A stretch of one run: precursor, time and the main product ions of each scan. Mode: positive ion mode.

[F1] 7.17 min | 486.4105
<pre>
114.091 1000;
205.053 713;
311.239 690;
392.286 666;
278.135 655;
459.270 655;
426.233 643;
366.212 632;
150.140 609;
208.088 609;
348.284 598;
107.089 586;
238.108 586;
264.239 586;
316.160 586;
484.657 586;
370.429 540;
464.077 540;
170.048 528;
304.156 528;
190.158 517;
302.243 517;
457.846 517;
169.052 506;
391.274 506;
416.230 506;
424.386 506;
483.335 506
</pre>

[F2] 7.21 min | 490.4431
<pre>
488.290 1000;
487.279 67;
472.297 55;
315.160 48;
214.115 35;
473.293 31;
322.149 27;
311.255 27;
177.128 26;
125.093 25
</pre>

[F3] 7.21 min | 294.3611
<pre>
159.114 1000;
198.183 885;
246.103 871;
235.065 731;
278.235 692;
216.062 679;
256.886 667;
236.172 641;
149.128 628;
171.116 628;
147.114 589;
233.078 589;
123.115 577;
160.135 577;
107.087 564;
121.103 564;
268.120 564;
151.005 551;
163.156 551;
167.033 551;
207.066 551;
252.161 551;
93.068 538;
171.153 538;
261.172 538;
280.121 538;
133.102 525;
129.071 513
</pre>

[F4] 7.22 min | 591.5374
<pre>
315.162 1000;
316.165 239;
333.171 130;
299.182 42;
317.164 40;
334.175 34
</pre>

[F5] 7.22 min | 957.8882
<pre>
490.304 1000;
491.306 432;
492.303 410;
488.289 208;
493.308 166;
489.289 71;
486.274 42;
458.359 29;
492.228 26;
497.271 23;
427.377 22;
506.314 22;
413.061 22;
490.437 21;
476.000 20
</pre>

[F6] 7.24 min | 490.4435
<pre>
488.289 1000;
214.114 67;
487.358 59;
472.302 54;
322.152 50;
472.342 50;
488.352 49;
234.109 48;
313.179 48;
223.119 47;
345.021 42;
371.031 41;
153.027 39;
315.162 39;
330.229 38;
106.098 37;
169.071 37;
226.210 36;
131.972 35;
151.103 35;
153.868 35;
332.297 34;
356.700 34;
363.153 34;
465.098 34;
323.124 33;
475.311 33;
392.216 33
</pre>

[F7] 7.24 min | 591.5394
<pre>
315.162 1000;
316.166 187;
333.170 178;
319.153 22;
317.167 21
</pre>

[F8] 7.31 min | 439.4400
<pre>
350.215 1000;
148.074 881;
311.181 862;
437.309 663;
149.061 654;
233.084 624;
309.224 555;
315.164 544;
434.401 515;
293.239 505;
436.153 505;
309.193 465;
166.039 456;
384.751 456;
170.911 445;
351.708 445;
420.283 445;
109.065 435;
209.156 426;
314.087 416;
437.268 416;
168.035 406;
240.133 406;
122.097 396;
135.079 396;
139.030 396;
166.083 396;
247.158 396
</pre>

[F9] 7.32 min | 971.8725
<pre>
490.300 1000;
504.285 943;
298.117 523;
488.291 522;
506.281 446;
491.308 420;
505.289 416;
492.306 315;
507.288 189;
300.112 174;
299.118 148;
301.113 95;
493.302 88;
494.266 87;
489.292 83;
486.274 81;
262.141 73;
263.070 72;
270.155 69;
246.096 66;
464.241 66;
621.731 66;
405.195 65;
697.353 65;
380.185 64;
421.097 64;
673.272 62;
815.977 62
</pre>

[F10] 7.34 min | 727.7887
<pre>
311.254 1000;
439.318 892;
312.256 413;
439.362 229;
440.320 217;
442.335 161;
233.090 134;
614.354 114;
281.248 110;
382.299 109;
592.281 109;
131.093 103;
315.171 101;
248.735 95;
311.335 95;
348.286 95;
438.375 95;
457.313 91;
321.172 89;
373.205 89;
454.264 89;
461.269 85;
282.133 83;
509.434 83;
555.309 83;
241.085 81;
278.182 81;
383.280 81
</pre>

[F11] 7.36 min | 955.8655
<pre>
488.288 1000;
490.293 427;
489.290 406;
491.296 140;
492.296 123;
321.175 52;
184.179 25;
398.377 23;
515.304 23;
488.099 22;
473.541 22;
716.742 21;
900.143 21;
337.930 21;
488.221 21;
159.078 20;
460.239 20
</pre>

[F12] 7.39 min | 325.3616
<pre>
294.279 1000;
323.184 320;
119.083 284;
130.056 262;
266.116 253;
316.167 249;
230.819 240;
137.087 222;
187.151 222;
263.199 209;
151.144 204;
95.087 200;
167.145 200;
122.099 196;
190.161 196;
287.287 196;
146.004 187;
168.145 187;
245.075 187;
286.317 187;
305.240 187;
323.221 187;
172.115 182;
233.092 182;
243.172 182;
315.167 173;
105.065 169;
153.816 169
</pre>

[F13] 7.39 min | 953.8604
<pre>
488.289 1000;
490.297 335;
489.291 314;
491.294 169;
492.305 64;
486.271 42;
488.380 41;
350.297 39;
399.163 39;
493.304 39;
665.033 39;
669.227 38;
315.166 38;
892.973 38;
489.040 36;
321.166 35;
481.316 35;
159.111 35;
431.224 34;
489.728 34;
301.116 33;
480.548 33;
497.257 33;
319.101 32;
664.879 32;
668.985 32;
245.156 32;
269.118 31
</pre>

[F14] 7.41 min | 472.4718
<pre>
266.173 1000;
470.312 631;
388.134 563;
337.198 524;
297.140 514;
405.158 505;
315.165 485;
208.017 466;
92.059 446;
217.201 446;
415.272 446;
427.191 437;
333.161 417;
452.296 417;
469.291 417;
359.155 408;
457.338 408;
470.466 408;
470.202 398;
125.113 388;
211.068 388;
213.161 388;
247.900 388;
357.305 388;
399.251 378;
70.961 369;
199.064 369;
396.250 369
</pre>

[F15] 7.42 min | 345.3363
<pre>
335.796 1000;
329.292 842;
95.082 826;
151.100 810;
252.180 794;
246.901 778;
157.104 762;
227.097 762;
325.166 762;
236.116 730;
244.723 730;
315.168 730;
327.237 730;
165.011 715;
203.148 715;
322.169 715;
191.816 699;
323.274 699;
199.146 683;
235.038 683;
174.930 667;
227.058 667;
343.219 651;
159.121 635;
299.212 635;
304.242 635;
319.051 635;
327.262 635
</pre>

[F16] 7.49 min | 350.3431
<pre>
348.285 1000;
333.272 173;
255.876 133;
138.108 122;
348.401 119;
245.044 115;
273.100 113;
305.278 113;
311.247 113;
343.289 108;
294.306 106;
348.152 106;
187.143 104;
293.252 104;
331.739 97;
197.848 93;
334.278 93;
235.206 91;
151.086 88;
171.220 88;
117.067 86;
193.120 86;
127.037 84;
217.865 84;
237.093 84;
307.128 84;
147.117 82;
153.084 82
</pre>

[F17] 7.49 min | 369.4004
<pre>
311.264 1000;
228.079 714;
237.290 714;
207.131 675;
361.407 649;
207.197 637;
235.286 623;
309.284 623;
344.267 610;
193.159 597;
329.141 585;
119.081 546;
270.305 546;
295.978 533;
220.937 507;
349.844 507;
134.001 494;
195.111 494;
367.273 481;
311.236 467;
163.140 455;
198.125 455;
332.203 455
</pre>

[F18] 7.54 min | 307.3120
<pre>
305.162 1000;
247.139 486;
288.268 477;
200.945 459;
254.919 459;
133.095 450;
153.034 450;
123.113 432;
125.057 423;
181.976 423;
198.192 414;
217.061 396;
107.091 387;
264.195 387;
135.116 378;
289.282 378;
183.049 369;
193.163 369;
211.204 369;
175.144 351;
225.161 351;
261.178 351;
140.075 342;
163.148 333;
133.159 315;
191.167 315;
252.854 315
</pre>

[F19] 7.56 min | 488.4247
<pre>
486.272 1000;
486.368 40;
288.921 33;
261.108 32;
485.261 32;
266.090 31;
454.311 31;
374.301 30;
485.987 30;
315.159 30;
420.048 30;
470.287 30;
303.254 29;
423.412 29;
486.154 29;
114.091 29;
308.210 29;
387.377 28;
241.812 28;
350.920 27;
485.473 27;
243.129 26;
284.229 26;
289.986 26;
300.260 26;
359.684 26;
455.502 26;
466.254 26
</pre>

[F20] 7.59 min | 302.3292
<pre>
287.257 1000;
300.320 870;
182.156 860;
300.195 840;
286.252 830;
300.289 720;
252.892 590;
154.048 580;
277.062 580;
109.885 570;
288.166 570;
228.142 560;
244.148 560;
135.153 550;
148.111 540;
182.116 530;
107.068 520;
127.147 520;
183.079 500;
202.084 500;
169.004 490;
257.199 480;
142.160 460;
185.128 450;
225.101 450;
254.132 450;
260.154 440;
272.131 440
</pre>

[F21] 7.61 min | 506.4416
<pre>
488.291 1000;
504.279 545;
298.114 451;
490.289 332;
299.120 315;
489.288 311;
300.110 259;
503.839 217;
133.091 189;
359.658 189;
300.174 182;
504.365 182;
403.223 178;
438.280 178;
296.092 175;
415.374 175;
213.126 168;
391.278 164;
392.308 161;
490.345 161;
329.127 157;
418.125 157;
463.238 157;
487.273 157;
325.261 154;
463.503 154;
463.349 150;
424.342 147
</pre>

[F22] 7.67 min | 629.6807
<pre>
326.244 1000;
325.270 352;
327.245 203
</pre>

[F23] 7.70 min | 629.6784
<pre>
325.270 1000;
326.243 578;
327.249 255;
392.311 117;
336.325 106;
152.056 83;
304.236 81;
173.077 80;
241.073 80;
128.105 78;
626.425 74;
325.210 73;
148.958 71;
347.195 71;
256.093 70;
261.044 67;
226.118 66;
325.182 66;
341.253 66;
436.286 63;
262.061 61;
284.072 61;
175.097 60;
270.243 60;
271.202 60;
303.227 60;
326.202 60;
337.227 60
</pre>

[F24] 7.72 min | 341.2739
<pre>
128.064 1000;
149.094 940;
148.051 865;
205.061 850;
207.900 820;
153.015 746;
151.000 716;
165.023 716;
106.084 701;
153.089 701;
207.065 701;
285.113 701;
301.199 701;
219.142 686;
289.130 686;
300.692 686;
332.730 686;
180.142 671;
175.840 657;
212.058 657;
94.073 642;
179.032 627;
165.857 612;
223.059 612;
133.049 597;
339.135 582;
195.064 567;
214.133 567
</pre>

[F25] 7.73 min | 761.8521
<pre>
392.312 1000;
393.316 203;
262.175 169;
374.301 134;
221.173 109;
164.102 108;
263.177 90;
290.208 73;
236.160 50;
394.310 41;
276.189 39;
341.176 39;
137.078 35;
239.099 34;
417.190 33;
457.277 33;
670.296 33;
755.539 33;
96.002 32;
150.088 32;
206.148 32;
271.160 32;
316.313 31;
220.170 29;
315.161 29;
391.270 29;
347.315 29;
152.066 28
</pre>

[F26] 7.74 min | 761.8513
<pre>
392.312 1000;
262.177 661;
393.315 311;
263.179 174;
374.301 84;
341.174 40;
234.182 32;
392.209 29;
342.188 28;
396.281 25;
329.261 24;
250.180 23;
397.227 20
</pre>

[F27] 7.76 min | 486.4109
<pre>
484.367 1000;
273.155 880;
348.190 848;
484.266 848;
352.215 739;
350.194 717;
409.159 717;
199.056 674;
347.189 652;
382.280 609;
400.366 609;
133.110 598;
365.148 598;
196.071 576;
205.085 576;
324.761 576;
359.899 576;
325.271 565;
392.839 565;
211.051 554;
483.315 554;
189.163 543;
451.236 543;
461.158 543;
237.149 533;
247.230 533;
297.243 522;
431.489 522
</pre>

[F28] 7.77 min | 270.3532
<pre>
200.197 1000;
252.108 289;
191.183 270;
230.916 256;
251.179 256;
156.177 242;
226.845 242;
114.087 232;
147.961 228;
150.123 223;
267.931 218;
116.107 209;
234.121 209;
158.960 204;
171.903 204;
202.216 204;
223.114 204;
247.167 204;
256.111 190;
183.063 185;
229.211 185;
184.090 175;
184.165 175;
195.133 175;
268.267 175;
194.106 171;
217.087 166
</pre>

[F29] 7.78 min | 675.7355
<pre>
374.308 1000;
341.171 958;
305.168 769;
262.176 748;
479.384 716;
673.447 674;
334.820 590;
318.249 579;
672.495 579;
208.040 569;
260.067 548;
325.274 537;
395.182 537;
201.046 526;
511.322 526;
360.281 516;
259.105 505;
165.086 495;
475.401 495;
498.665 495;
194.084 484;
301.172 484;
466.151 484;
139.000 474;
149.094 474;
306.183 474;
361.237 474;
389.147 474
</pre>

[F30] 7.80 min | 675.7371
<pre>
374.306 1000;
673.438 911;
297.193 848;
325.270 722;
243.097 658;
313.138 658;
349.284 658;
94.027 645;
475.365 645;
157.098 620;
540.123 620;
343.251 607;
289.115 595;
163.089 582;
486.283 582;
510.336 582;
246.079 570;
321.209 570;
369.285 570;
375.256 570;
649.307 570;
377.213 557;
262.175 544;
396.222 532;
405.074 532;
483.133 532;
392.305 519;
627.398 519
</pre>

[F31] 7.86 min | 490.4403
<pre>
488.285 1000;
487.270 548;
488.112 305;
317.176 213;
487.108 170;
245.191 156;
488.353 142;
115.054 130;
233.099 128;
472.317 128;
397.338 121;
312.999 118;
487.338 113;
470.289 109;
161.126 106;
235.103 106;
300.247 106;
379.220 106;
419.254 106;
449.126 106;
337.039 104;
433.191 104;
469.833 104;
399.432 102;
288.917 99;
340.145 99;
161.071 97;
169.105 97
</pre>

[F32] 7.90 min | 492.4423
<pre>
490.302 1000;
285.175 107;
472.300 76;
489.282 73;
199.144 59;
357.228 56;
280.078 54;
489.804 53;
215.124 48;
341.180 48;
447.196 47;
359.670 46;
303.176 45;
267.164 44;
197.121 43;
240.740 43;
347.678 43;
490.108 43;
371.290 41;
225.054 40;
269.188 40;
275.173 40;
370.868 40;
451.301 40;
166.951 39;
233.191 39;
286.176 39;
362.290 39
</pre>

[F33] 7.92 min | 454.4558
<pre>
212.119 1000;
185.895 948;
374.167 931;
124.075 914;
153.027 896;
271.237 879;
414.259 879;
184.052 862;
412.863 862;
413.261 862;
289.177 845;
161.075 827;
425.753 827;
120.095 793;
354.235 793;
452.306 776;
114.092 759;
255.100 759;
318.291 759;
109.987 742;
269.082 742;
314.962 742;
290.247 724;
184.117 707;
191.172 707;
211.194 707;
259.146 707;
312.139 707
</pre>

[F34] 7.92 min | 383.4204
<pre>
267.158 1000;
177.106 623;
248.195 623;
282.130 551;
273.185 510;
172.136 490;
267.195 490;
358.213 480;
334.172 470;
348.155 470;
117.054 459;
219.142 459;
230.209 459;
341.179 459;
381.144 459;
304.785 449;
359.227 449;
136.862 439;
236.157 439;
221.185 429;
306.274 429;
159.086 418;
291.952 408;
303.164 408;
274.130 398;
329.206 388;
127.864 378;
333.281 367
</pre>

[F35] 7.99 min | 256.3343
<pre>
116.108 1000;
187.129 945;
101.947 926;
197.017 889;
205.011 889;
177.942 852;
196.891 852;
237.185 833;
245.219 760;
229.108 723;
214.048 704;
64.015 685;
111.042 685;
189.160 685;
102.096 667;
137.125 667;
151.147 648;
234.203 648
</pre>

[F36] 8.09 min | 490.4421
<pre>
488.290 1000;
487.278 113;
472.293 79;
487.346 78;
392.318 48;
473.304 47;
488.491 47;
488.114 44;
487.783 42;
240.878 42;
474.287 42;
392.194 41;
417.193 40;
169.058 39;
371.910 39;
454.816 39;
291.072 38;
353.217 38;
289.922 38;
236.199 37;
255.819 37;
300.167 37;
441.795 37;
155.085 36;
181.188 36;
340.261 36;
404.786 36;
442.351 36
</pre>

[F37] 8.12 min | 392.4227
<pre>
262.175 1000;
336.325 796;
319.300 662;
337.323 423;
354.337 350;
320.301 330;
301.284 284;
221.172 249;
263.182 199;
355.317 192;
203.183 188;
372.297 186;
374.299 186;
302.283 163;
309.315 159;
338.334 154;
236.158 126;
390.324 123;
193.159 121;
375.303 121;
285.171 118;
151.143 113;
267.159 106;
193.192 103;
294.358 103;
156.142 100;
350.026 100;
325.138 96
</pre>

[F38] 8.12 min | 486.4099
<pre>
350.892 1000;
210.077 927;
484.262 891;
484.343 854;
391.699 732;
245.131 695;
336.150 671;
368.213 659;
401.063 634;
483.307 610;
179.845 585;
375.207 585;
207.134 573;
216.917 573;
441.017 573;
256.041 561;
360.847 561;
420.174 549;
326.176 537;
425.306 537;
385.680 512;
426.279 512;
479.658 512;
265.150 500;
267.807 500;
279.129 500;
126.094 476;
472.284 476
</pre>

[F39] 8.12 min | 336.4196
<pre>
293.176 1000;
135.114 530;
320.301 518;
295.195 506;
171.116 494;
109.096 470;
193.012 470;
298.181 470;
206.913 458;
311.182 446;
198.181 434;
251.094 434;
297.092 434;
319.302 349
</pre>

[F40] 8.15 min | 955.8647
<pre>
488.290 1000;
490.290 376;
489.292 324;
491.291 93;
492.301 44;
493.306 21
</pre>

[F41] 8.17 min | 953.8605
<pre>
488.289 1000;
490.291 479;
489.292 281;
491.290 87;
492.301 32
</pre>

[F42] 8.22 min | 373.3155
<pre>
371.250 1000;
334.175 691;
295.126 679;
329.277 631;
297.126 560;
306.127 560;
210.085 536;
329.147 536;
173.014 524;
305.260 524;
288.182 488;
359.158 488;
186.087 465;
291.044 465;
311.193 465;
166.051 453;
206.109 453;
371.299 453;
235.129 429;
167.040 417;
253.205 417;
293.169 322
</pre>

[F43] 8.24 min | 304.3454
<pre>
286.250 1000;
288.268 536;
185.125 426;
177.130 383;
287.233 355;
207.098 339;
241.131 322;
302.246 322;
243.094 317;
109.097 312;
146.062 306;
119.083 300;
218.165 295;
157.146 284;
236.132 284;
72.033 279;
143.108 279;
233.190 279;
195.091 273;
121.094 268;
149.131 268;
155.104 262;
221.148 262;
265.124 262;
207.134 257;
223.063 257;
285.230 257;
148.123 251
</pre>

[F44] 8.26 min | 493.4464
<pre>
490.296 1000;
491.297 514;
288.923 135;
331.728 109;
487.216 91;
334.285 84;
367.170 76;
200.096 75;
232.197 73;
397.650 73;
444.274 71;
456.324 71;
479.326 71;
270.272 70;
332.290 70;
489.838 70;
474.351 68;
221.188 66;
479.405 66;
488.403 66;
313.170 65;
343.728 65;
351.278 65;
235.124 63;
358.676 63;
419.265 63;
255.128 60;
406.277 60
</pre>

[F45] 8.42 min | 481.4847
<pre>
479.324 1000;
449.256 673;
332.951 632;
235.096 579;
370.243 579;
136.117 568;
159.086 558;
434.263 558;
226.955 547;
409.282 547;
281.148 537;
469.254 537;
271.159 526;
342.655 526;
155.110 505;
164.121 505;
273.176 505;
383.304 505;
464.330 505;
97.026 495;
278.966 495;
348.167 495;
460.214 495;
114.087 484;
389.206 484;
221.120 474;
292.163 474;
403.846 474
</pre>

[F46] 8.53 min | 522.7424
<pre>
227.087 1000;
397.234 703;
482.383 703;
413.268 662;
214.080 648;
402.208 648;
320.939 635;
245.112 608;
520.332 608;
376.326 581;
169.086 568;
358.172 568;
417.340 568;
270.276 554;
399.327 527;
469.263 514;
327.122 500;
389.178 500;
479.317 500;
481.194 500;
518.621 486;
479.363 473;
481.352 473;
506.792 473;
235.129 459
</pre>

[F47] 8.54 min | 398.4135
<pre>
383.329 1000;
300.184 989;
210.092 727;
256.185 704;
288.017 693;
317.138 659;
383.046 625;
134.998 613;
193.084 613;
262.941 613;
281.879 591;
271.195 579;
97.099 568;
193.114 568;
345.209 568;
187.107 534;
384.345 534;
303.231 511;
307.225 511;
329.242 511;
124.047 500;
131.093 500;
217.005 500;
243.098 500;
257.157 500;
260.195 500;
330.677 500;
381.260 500
</pre>

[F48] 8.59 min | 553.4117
<pre>
551.286 1000;
551.330 493;
156.048 431;
226.946 431;
492.190 431;
271.129 408;
355.209 408;
523.989 408;
236.068 400;
315.097 392;
468.178 392;
207.166 385;
373.706 385;
295.202 377;
551.371 377;
249.140 369;
404.975 369;
206.902 362;
441.331 362;
470.139 354;
505.024 354;
446.296 346;
489.302 346;
543.874 346;
292.957 339;
500.459 339;
183.780 331;
190.112 331
</pre>

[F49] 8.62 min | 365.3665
<pre>
263.160 1000;
299.193 653;
264.159 437;
226.950 318;
222.158 316;
347.253 276;
158.963 188;
300.196 185;
363.248 176;
286.309 173;
363.278 173;
149.092 147;
235.107 140;
237.147 140;
308.169 138;
337.199 133;
142.070 128;
264.181 128;
178.846 124;
256.017 121;
320.231 121;
191.066 116;
253.162 116;
331.758 116;
236.130 114;
287.309 114;
359.765 114;
124.991 112
</pre>

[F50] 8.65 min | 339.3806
<pre>
329.198 1000;
311.192 656;
276.181 469;
157.083 461;
264.160 461;
278.910 445;
292.946 445;
162.136 414;
207.952 367;
285.275 367;
292.225 367;
321.096 367;
171.020 359;
272.941 352;
279.013 352;
311.272 352;
324.318 352;
293.174 344;
319.191 336;
221.183 320;
275.190 320;
286.830 320;
319.689 320;
273.176 312;
296.336 312;
299.183 312;
117.875 305;
155.182 305
</pre>

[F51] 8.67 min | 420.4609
<pre>
278.206 1000;
249.205 952;
403.329 450;
402.336 438;
381.195 390;
264.190 363;
290.206 351;
206.145 343;
216.919 307;
248.191 307;
288.916 291;
180.096 251;
250.210 247;
290.162 235;
356.239 235;
254.116 231;
333.226 227;
121.048 207;
234.182 207;
164.102 203;
193.137 203;
233.048 195;
250.244 195;
357.188 195;
268.202 191;
280.988 191;
324.712 191;
339.276 191
</pre>

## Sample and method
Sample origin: Cyanobacteria
Mass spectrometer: maXis
Preparation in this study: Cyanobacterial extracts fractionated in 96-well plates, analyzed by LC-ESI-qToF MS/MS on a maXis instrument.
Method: LC-ESI-qToF MS/MS, maXis
Study: Cyanobacteria
